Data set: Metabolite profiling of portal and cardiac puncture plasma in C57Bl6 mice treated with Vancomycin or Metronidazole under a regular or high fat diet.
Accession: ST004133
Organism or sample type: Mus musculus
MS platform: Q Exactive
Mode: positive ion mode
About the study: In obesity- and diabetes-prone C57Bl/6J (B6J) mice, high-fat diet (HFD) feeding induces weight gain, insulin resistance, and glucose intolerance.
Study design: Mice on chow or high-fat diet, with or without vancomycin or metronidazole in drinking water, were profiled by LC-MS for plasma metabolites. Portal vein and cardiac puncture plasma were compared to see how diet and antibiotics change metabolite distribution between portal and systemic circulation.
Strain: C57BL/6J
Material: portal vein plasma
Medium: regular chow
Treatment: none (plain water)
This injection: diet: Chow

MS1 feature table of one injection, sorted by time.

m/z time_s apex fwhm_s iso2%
286.272 380 4.4e5 2 -
195.122 380 1.1e6 17 -
199.041 380 3.1e5 3 -
300.199 380 2.7e5 6 -
143.153 380 2.7e5 8 -
388.129 380 2.4e5 2 -
173.164 381 1.2e6 3 -
158.026 381 9.4e5 20 -
83.060 381 4.1e5 6 -
457.310 381 4.1e5 3 -
240.179 381 2.6e5 4 -
132.101 381 5.3e5 3 -
146.979 381 5.3e5 5 -
257.094 381 4.4e5 2 -
230.063 381 2.8e5 5 -
111.091 381 2.3e5 3 -
360.147 381 8.8e5 7 -
124.086 381 4.4e5 6 -
166.085 381 2.5e5 1 -
458.312 381 2.1e5 3 -
327.065 381 2.4e6 3 -
423.268 381 1.3e6 3 -
365.103 381 9.4e5 6 -
438.295 381 5.2e5 3 -
605.918 381 2.6e5 3 -
554.380 381 2.6e5 4 -
349.119 382 7.1e5 3 -
504.334 382 4.0e5 3 -
141.000 382 3.3e5 20 -
217.103 383 3.0e5 6 -
328.069 383 2.7e5 3 -
526.290 383 3.0e6 3 6
481.259 383 1.1e6 3 -
255.078 383 7.8e5 3 -
455.331 383 2.9e5 2 -
100.075 383 2.4e5 3 -
325.110 383 2.4e5 8 -
177.101 383 1.9e6 3 -
104.061 383 1.0e6 4 -
221.090 383 6.5e5 2 -
103.053 383 3.6e5 4 -
282.077 383 3.4e5 3 -
160.075 384 3.7e6 3 -
296.093 384 2.0e6 3 -
560.324 384 1.6e6 6 -
544.166 384 8.7e5 4 -
138.091 384 6.9e5 3 -
175.086 384 4.9e5 3 -
191.081 384 2.8e5 2 -
173.077 384 2.5e5 7 -
281.111 384 2.1e5 2 -
226.052 384 3.5e6 5 -
502.290 384 2.6e6 3 -
425.078 384 2.2e6 5 -
626.122 384 8.5e5 4 -
565.279 384 6.0e5 4 -
504.304 384 5.1e5 3 -
615.130 384 2.9e5 2 -
121.064 384 1.1e6 3 -
318.074 384 3.0e5 2 -
514.610 384 2.9e5 2 -
297.096 384 2.8e5 3 -
193.096 384 2.2e5 3 -
203.052 385 8.7e5 3 -
227.055 385 3.7e5 4 -
607.140 385 3.7e5 3 -
427.074 385 2.7e5 4 -
627.124 385 2.3e5 4 -
220.062 385 2.7e5 4 -
588.403 385 2.8e5 2 -
128.081 385 2.3e5 3 -
426.081 385 4.7e5 4 -
244.225 385 2.8e5 3 -
308.192 385 2.2e5 3 -
204.044 386 2.5e6 2 -
480.306 386 2.4e6 3 -
246.015 386 9.7e5 6 -
500.273 386 5.2e5 4 -
258.191 386 3.2e5 3 -
272.231 387 4.6e5 3 -
205.096 387 2.5e5 3 -
535.034 387 2.2e5 1 -
478.290 387 3.6e6 3 -
264.050 387 9.4e5 2 -
711.266 387 2.2e5 2 -
204.057 387 6.4e5 1 -
315.135 387 3.3e6 3 -
285.288 387 2.8e5 3 -
653.421 387 2.5e5 2 -
443.295 388 2.1e6 3 -
441.279 388 6.9e5 3 -
277.174 388 2.9e5 3 -
476.272 388 7.7e5 3 -
762.459 388 5.9e5 2 -
385.376 388 2.6e5 3 -
786.459 388 2.4e5 2 -
310.200 388 2.8e5 3 -
391.281 388 2.6e5 4 -
120.080 389 2.5e6 3 -
639.331 389 1.6e6 2 -
